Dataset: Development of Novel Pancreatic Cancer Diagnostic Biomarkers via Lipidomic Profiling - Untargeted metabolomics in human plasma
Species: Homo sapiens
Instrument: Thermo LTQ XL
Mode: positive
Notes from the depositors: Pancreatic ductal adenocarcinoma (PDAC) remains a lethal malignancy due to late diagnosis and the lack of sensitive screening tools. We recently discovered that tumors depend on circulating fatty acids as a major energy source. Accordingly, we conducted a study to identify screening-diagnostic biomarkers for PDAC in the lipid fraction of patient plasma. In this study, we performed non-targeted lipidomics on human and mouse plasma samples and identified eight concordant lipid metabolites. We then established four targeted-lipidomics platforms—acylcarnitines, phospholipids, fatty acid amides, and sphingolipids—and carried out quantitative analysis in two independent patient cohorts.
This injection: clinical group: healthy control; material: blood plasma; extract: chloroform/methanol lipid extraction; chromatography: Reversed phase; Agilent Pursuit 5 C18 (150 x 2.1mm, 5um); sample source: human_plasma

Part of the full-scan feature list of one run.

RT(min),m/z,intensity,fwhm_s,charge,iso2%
0.22,83.046,6.8e5,6,-,-
0.50,260.192,6.6e5,2,-,-
0.57,83.046,6.1e5,9,-,-
0.67,260.192,6.2e5,7,-,-
0.98,260.193,6.0e5,4,-,-
1.04,121.122,5.0e7,56,-,-
1.08,162.112,1.7e6,2,-,-
1.08,138.906,1.4e6,2,-,-
1.09,203.052,8.3e6,11,-,-
1.09,80.947,2.0e6,6,-,-
1.09,114.066,1.9e6,14,-,-
1.11,217.104,2.0e6,4,-,-
1.17,301.140,1.4e7,14,1,-
1.17,118.086,3.4e6,15,-,-
1.17,116.070,1.6e6,9,-,-
1.17,136.048,1.6e6,7,-,-
1.17,281.171,3.1e6,17,-,-
1.19,219.026,2.9e6,11,-,-
1.20,317.114,3.5e6,12,-,-
1.22,158.963,3.8e6,9,-,-
1.22,226.951,3.2e6,7,-,-
1.23,83.046,1.0e7,13,-,-
1.23,90.976,4.7e6,11,-,-
1.23,106.950,1.6e6,5,-,-
1.23,242.925,1.6e6,5,-,-
1.26,157.083,2.2e6,17,-,-
1.28,132.101,8.3e6,16,-,-
1.28,166.086,2.7e6,15,-,-
1.32,245.135,2.7e6,3,-,-
1.35,145.017,1.2e6,9,-,-
1.40,258.125,9.7e5,4,-,-
1.43,205.075,1.4e6,12,-,-
1.45,229.140,7.1e6,8,-,-
1.45,280.161,1.2e6,6,-,-
1.47,207.158,7.8e6,5,-,-
1.47,224.185,3.2e6,5,-,-
1.50,359.203,2.1e6,4,-,-
1.50,391.229,1.8e6,2,-,-
1.50,205.084,1.7e6,17,-,-
1.55,103.111,2.0e7,161,1,-
1.55,122.125,3.2e6,146,-,-
1.59,258.125,1.2e7,5,2,-
1.60,515.242,9.6e6,6,1,-
1.60,445.751,2.9e6,7,-,-
1.64,205.080,1.7e6,6,-,-
1.65,121.122,4.3e7,161,-,-
1.65,61.064,1.2e7,160,-,-
1.69,376.258,4.0e7,11,1,-
1.71,393.285,2.5e7,15,1,-
1.71,398.240,8.5e6,16,1,-
1.71,79.075,4.6e6,78,-,-
1.91,145.017,1.4e6,68,-,-
1.92,286.143,3.1e6,8,-,-
1.94,189.096,6.1e5,3,-,-
1.98,205.074,1.9e6,73,-,-
2.04,316.247,6.8e5,6,-,-
2.05,432.237,1.2e6,8,-,-
2.05,135.101,1.2e6,69,-,-
2.21,260.236,3.8e6,8,-,-
2.46,260.193,6.7e5,11,-,-
2.59,274.273,7.5e5,3,-,-
2.75,302.143,1.3e6,40,-,-
2.78,288.289,2.5e6,9,-,-
2.86,281.171,5.3e6,7,-,-
2.86,313.143,1.5e6,5,-,-
2.88,259.190,1.7e7,8,1,-
2.88,260.232,3.9e6,4,-,-
2.88,276.216,1.5e6,7,-,-
2.88,185.117,1.3e6,7,-,-
2.97,205.075,9.6e5,6,-,-
2.97,135.101,8.5e5,3,-,-
3.04,288.289,1.7e6,7,-,-
3.05,415.292,1.2e6,3,-,-
3.05,393.310,2.8e7,5,1,-
3.08,290.284,5.1e6,7,-,-
3.12,301.140,8.6e6,48,1,-
3.12,149.023,3.6e6,54,-,-
3.14,352.306,1.0e6,2,-,-
3.26,279.158,2.7e7,53,1,-
3.26,199.169,1.8e7,5,1,-
3.26,287.221,1.6e7,5,1,-
3.26,304.248,1.0e7,5,1,-
3.26,309.203,8.3e6,5,-,-
3.26,205.085,5.6e6,54,-,-
3.26,111.116,3.8e6,5,-,-
3.30,302.144,1.2e6,24,-,-
3.32,247.226,1.0e6,2,-,-
3.35,260.193,7.1e5,6,-,-
3.39,281.171,1.1e6,25,-,-
3.40,135.101,9.0e5,41,-,-
3.48,468.307,1.9e6,5,-,-
3.49,542.323,1.4e6,4,-,-
3.60,494.323,2.4e6,5,-,-
3.66,228.232,7.3e5,2,-,-
3.69,316.320,1.4e6,7,-,-
3.73,568.339,2.2e6,4,-,-
3.73,544.338,1.9e6,5,-,-
3.78,520.338,9.8e6,4,1,-
3.79,214.252,1.2e6,8,-,-
3.79,542.320,7.5e5,2,-,-
3.80,288.268,1.2e6,4,-,-
3.92,546.354,9.9e5,2,-,-
3.95,518.320,1.3e6,11,-,-
3.97,496.338,2.9e7,7,1,4
4.04,230.247,4.6e6,28,-,-
4.04,318.314,1.8e6,6,-,-
4.06,522.354,1.2e7,5,1,-
4.06,316.320,9.1e5,5,-,-
4.16,480.344,2.7e6,4,-,-
4.17,256.263,8.5e6,4,1,-
4.17,365.302,1.4e6,8,-,-
4.21,325.309,7.0e6,16,1,-
4.21,343.320,5.3e6,16,1,-
4.21,510.354,1.8e6,3,-,-
4.21,199.169,1.1e6,5,-,-
4.22,283.262,1.2e6,9,-,-
4.25,482.359,2.4e6,3,-,-
4.27,282.278,9.2e6,4,1,-
4.28,269.226,3.7e6,4,-,-
4.28,270.278,3.0e6,4,-,-
4.29,228.232,2.1e7,4,1,-
4.29,346.273,2.3e6,3,-,-
4.34,205.085,3.5e6,25,-,-
4.34,122.125,1.5e6,29,-,-
4.34,199.169,1.4e6,9,-,-
4.35,279.158,1.9e7,24,1,-
4.35,301.140,4.2e6,23,-,-
4.36,283.274,2.5e6,3,-,-
4.36,284.294,1.9e6,3,-,-
4.40,546.351,2.6e6,3,-,-
4.43,524.369,1.4e7,5,1,-
4.48,298.309,1.2e7,4,1,-
4.51,242.247,4.7e6,4,-,-
4.54,270.278,1.5e7,4,1,-
4.56,324.325,1.2e6,2,-,-
4.58,199.169,8.5e5,2,-,-
4.62,413.265,6.2e6,5,1,-
4.63,284.294,5.2e6,3,-,-
4.63,149.023,3.5e6,29,-,-
4.65,391.283,3.0e7,11,1,-
4.69,473.316,2.5e6,4,-,-
4.69,310.309,3.4e6,3,-,-
4.70,371.315,4.2e6,12,1,-
4.74,312.325,3.8e6,4,-,-
4.75,298.310,2.5e6,4,-,-
4.77,256.262,5.0e7,6,1,-
4.82,336.325,1.8e6,3,-,-
4.82,325.309,1.0e6,15,-,-
4.83,311.305,2.5e6,3,-,-
4.83,199.169,8.3e5,14,-,-
4.88,282.278,1.2e6,16,-,-
4.93,326.340,1.1e7,4,1,-
5.00,407.384,3.0e6,11,-,-
5.01,270.278,5.0e6,5,1,-
5.02,298.309,1.5e7,4,1,-
5.02,320.291,7.6e5,2,-,-
5.04,352.356,1.5e6,3,-,-
5.04,419.314,6.4e5,5,-,-
5.04,340.356,6.3e5,2,-,-
5.05,312.325,1.3e6,3,-,-
5.06,281.171,5.7e5,2,-,-
5.15,338.341,2.1e7,5,1,-
5.15,360.322,2.8e6,5,-,-
5.15,323.234,2.2e6,5,-,-
5.15,457.340,2.0e6,5,-,-
5.15,435.358,2.2e7,5,1,-
5.15,98.984,1.3e6,3,-,-
5.23,340.357,5.7e6,4,1,-
5.23,366.322,1.4e6,4,-,-
5.27,284.294,5.0e7,5,1,2
5.27,400.341,1.8e6,10,-,-
5.27,391.283,1.3e6,31,-,-
5.31,122.125,9.0e5,63,-,-
5.32,298.310,1.3e6,4,-,-
5.32,340.320,7.0e5,5,-,-
5.36,242.284,5.7e6,13,1,-
5.37,372.292,5.7e5,7,-,-
5.38,281.171,7.0e5,44,-,-
5.43,301.140,3.8e6,53,1,-
5.43,199.169,6.4e5,45,-,-
5.43,287.221,5.3e5,9,-,-
5.52,308.294,1.6e6,4,-,-
5.52,494.564,5.6e5,15,-,-
5.54,258.278,2.3e7,22,1,-
5.61,287.221,4.6e5,31,-,-
5.63,536.430,6.6e5,21,-,-
5.63,340.356,5.7e5,3,-,-
5.64,135.101,4.7e5,33,-,-
5.68,426.356,7.1e5,13,-,-
5.73,675.542,9.8e5,5,-,-
5.80,442.353,1.7e6,5,1,-
5.83,701.558,1.1e6,6,1,-
5.83,312.325,6.5e5,4,-,-
5.89,302.144,4.8e5,14,-,-
5.89,260.193,3.9e5,14,-,-
5.92,209.051,3.9e5,15,-,-
5.99,689.558,4.8e5,3,-,-
6.05,368.351,4.1e5,4,-,-
6.10,781.556,3.7e5,5,-,-
6.13,780.553,7.3e5,7,-,-
6.15,482.952,2.1e5,5,-,-
6.16,104.115,3.0e5,50,-,-
6.20,301.140,1.2e6,6,-,-
6.20,287.221,2.6e5,3,-,-
6.20,281.171,2.6e5,4,-,-
6.20,391.283,2.5e5,3,-,-
6.23,680.479,2.7e5,2,-,-
6.25,663.451,9.9e5,5,1,-
6.28,703.572,2.3e6,5,1,9
6.35,379.353,1.6e6,8,1,-
6.36,806.568,6.0e5,8,1,-
6.41,732.552,1.8e5,4,-,-
6.47,782.567,7.9e5,6,1,-
6.51,301.140,2.2e5,9,-,-
6.54,808.582,1.2e5,5,-,-
6.58,759.570,4.7e5,9,-,-
6.62,758.567,1.1e6,9,-,-
6.62,760.573,1.3e5,5,-,-
6.69,195.035,1.9e5,8,-,-
6.70,301.140,9.8e5,5,-,-
6.70,209.051,2.6e5,10,-,-
6.70,281.171,2.4e5,4,-,-
6.70,260.192,2.2e5,12,-,-
6.70,287.220,2.0e5,5,-,-
6.71,258.278,1.0e6,9,-,-
6.72,272.294,2.5e5,10,-,-
6.83,281.171,1.8e5,3,-,-
6.85,452.480,2.7e5,3,-,-
6.85,808.583,2.5e5,9,-,-
6.87,784.582,1.5e6,6,1,-
6.88,792.587,3.7e5,4,-,-
6.90,369.350,2.4e6,4,1,-
6.92,742.572,9.6e5,5,1,-
6.94,768.587,1.5e6,4,1,-
6.95,149.023,1.0e6,5,-,-
6.96,279.158,6.4e6,5,1,-
6.96,259.189,1.9e6,7,1,-
6.96,205.085,1.2e6,5,-,-
6.96,391.283,5.3e5,10,-,-
6.96,199.168,3.5e5,5,-,-
6.97,287.220,2.5e5,3,-,-
6.98,301.140,1.6e6,5,-,-
6.98,209.051,2.7e5,4,-,-
7.01,731.603,2.1e5,3,-,-
7.03,834.599,2.6e5,6,1,-
7.13,760.583,9.4e5,8,1,12
7.24,810.598,4.2e5,6,-,-
7.25,287.220,2.0e5,7,-,-
7.28,302.143,1.9e5,4,-,-
7.29,83.046,2.5e5,12,-,-
7.29,260.193,1.7e5,11,-,-
7.35,786.599,7.3e5,11,1,-
7.49,281.171,3.7e5,9,-,-
7.49,302.143,3.1e5,6,-,-
7.52,304.247,3.3e5,7,-,-
7.52,199.169,4.6e5,76,-,-
7.52,287.221,4.5e5,24,-,-
7.52,135.101,3.3e5,32,-,-
7.63,812.614,3.8e5,7,-,-
7.68,480.512,1.8e6,10,1,-
7.76,149.023,1.6e6,19,-,-
7.76,260.193,4.1e5,24,-,-
7.78,279.158,9.8e6,19,1,-
7.78,205.085,2.0e6,18,-,-
7.78,391.283,6.8e5,19,-,-
7.79,259.189,2.8e6,35,-,-
7.88,270.315,3.4e6,15,1,-
8.03,788.614,4.6e5,9,-,-
8.21,564.460,4.4e5,17,-,-
8.26,286.309,1.2e7,33,1,-
8.31,260.193,3.8e5,10,-,-
8.44,309.202,4.2e5,11,-,-
8.60,647.457,6.8e5,7,-,-
8.61,157.083,3.9e5,14,-,-
8.70,508.543,1.9e6,9,1,-
8.90,157.083,4.8e5,14,-,-
8.91,309.203,5.1e5,21,-,-
8.95,83.046,5.0e5,2,-,-
8.96,463.447,6.2e6,8,1,-
9.03,787.666,3.8e5,6,-,-
9.07,813.682,4.4e5,8,-,-
9.21,287.313,5.9e5,9,-,-
9.26,122.125,4.6e5,19,-,-
9.40,287.296,5.9e5,3,-,-
9.50,287.313,7.4e5,16,-,-
9.50,83.046,4.9e5,19,-,-
9.51,199.169,3.8e5,19,-,-
9.53,287.297,7.0e5,5,-,-
9.89,122.125,4.3e5,4,-,-
9.90,287.296,6.6e5,17,-,-
10.02,536.575,7.6e5,11,-,-
10.04,287.313,6.7e5,21,-,-
10.35,258.278,2.3e6,83,-,-
10.57,287.313,4.1e5,4,-,-
10.64,287.293,4.8e5,3,-,-
10.68,185.092,3.9e5,18,-,-
10.74,391.283,8.3e5,486,-,-
10.74,287.293,5.6e5,16,-,-
10.74,199.169,4.7e5,41,-,-
10.80,149.023,1.7e6,495,-,-
10.94,304.247,3.7e5,3,-,-
10.99,279.158,9.8e6,494,-,-
10.99,83.046,6.5e5,134,-,-
10.99,122.125,4.6e5,25,-,-
10.99,185.092,4.5e5,17,-,-
11.04,304.248,3.8e5,6,-,-
11.10,185.092,4.0e5,5,-,-
11.11,209.051,8.1e5,551,-,-
11.26,287.295,6.0e5,32,-,-
11.26,185.092,3.9e5,11,-,-
11.57,185.092,3.8e5,3,-,-
11.69,280.161,1.7e6,494,-,-
12.04,205.085,2.0e6,494,-,-
12.04,122.125,5.2e5,229,-,-
12.04,287.266,3.7e5,3,-,-
12.08,185.092,3.6e5,9,-,-
12.13,199.169,4.1e5,368,-,-
12.36,304.247,3.6e5,32,-,-
12.40,260.193,3.3e5,9,-,-
12.57,260.193,3.5e5,14,-,-
12.84,304.247,2.9e5,19,-,-
13.21,135.101,3.4e5,7,-,-
13.22,533.525,8.4e5,14,-,-
13.29,304.248,2.9e5,8,-,-
13.61,135.101,3.3e5,32,-,-
13.77,325.309,2.9e5,4,-,-
13.85,304.248,3.1e5,4,-,-
14.48,304.248,3.3e5,11,-,-
14.56,304.247,3.1e5,8,-,-
14.89,304.247,3.8e5,38,-,-
14.90,413.265,5.1e5,278,-,-
15.45,260.193,3.0e5,9,-,-
15.53,260.192,2.6e5,6,-,-
15.59,369.350,6.9e5,35,-,-
15.86,260.193,2.9e5,4,-,-
15.91,304.247,3.4e5,15,-,-
16.09,304.247,3.5e5,5,-,-
16.28,304.247,3.9e5,12,-,-
16.36,413.265,4.8e5,93,-,-
16.43,287.221,4.2e5,297,-,-
16.58,122.125,4.4e5,108,-,-
16.61,304.248,3.7e5,3,-,-
16.83,466.533,7.3e5,27,-,-
17.11,302.143,1.7e6,116,-,-
17.17,301.140,1.0e7,116,-,-
17.17,281.171,1.9e6,507,-,-
17.17,309.203,7.5e5,114,-,-
17.17,185.092,4.9e5,305,-,-
17.27,195.035,5.5e5,20,-,-
17.34,135.101,3.4e5,5,-,-
17.50,226.951,2.1e6,8,-,-
17.51,157.083,8.1e5,112,-,-
17.52,158.963,2.0e6,9,-,-
17.53,83.046,3.5e6,12,-,-
17.53,90.976,2.2e6,9,-,-
17.53,118.122,5.3e5,2,-,-
17.65,205.074,2.6e7,10,1,-
17.66,189.097,3.1e7,8,1,14
17.66,145.017,2.0e7,10,-,-
17.66,129.039,6.7e6,8,-,-
17.66,161.065,6.0e6,8,-,-
17.66,191.022,4.4e6,9,-,-
17.66,259.022,2.9e6,3,-,-
17.66,177.043,2.3e6,9,-,-
17.66,274.974,1.6e6,8,-,-
17.66,303.077,1.6e6,4,-,-
18.05,316.308,7.6e5,22,-,-
18.06,121.122,3.7e7,35,-,-
18.26,62.068,4.7e5,5,-,-
18.36,121.122,3.7e7,16,-,-
18.65,121.122,3.8e7,20,-,-
18.72,62.068,5.1e5,5,-,-
18.73,121.122,3.9e7,2,-,-
18.87,121.122,3.8e7,12,-,-
19.05,121.122,4.3e7,19,-,-
19.52,121.122,4.0e7,25,-,-
19.71,260.192,5.3e5,9,-,-
19.90,260.192,5.6e5,4,-,-
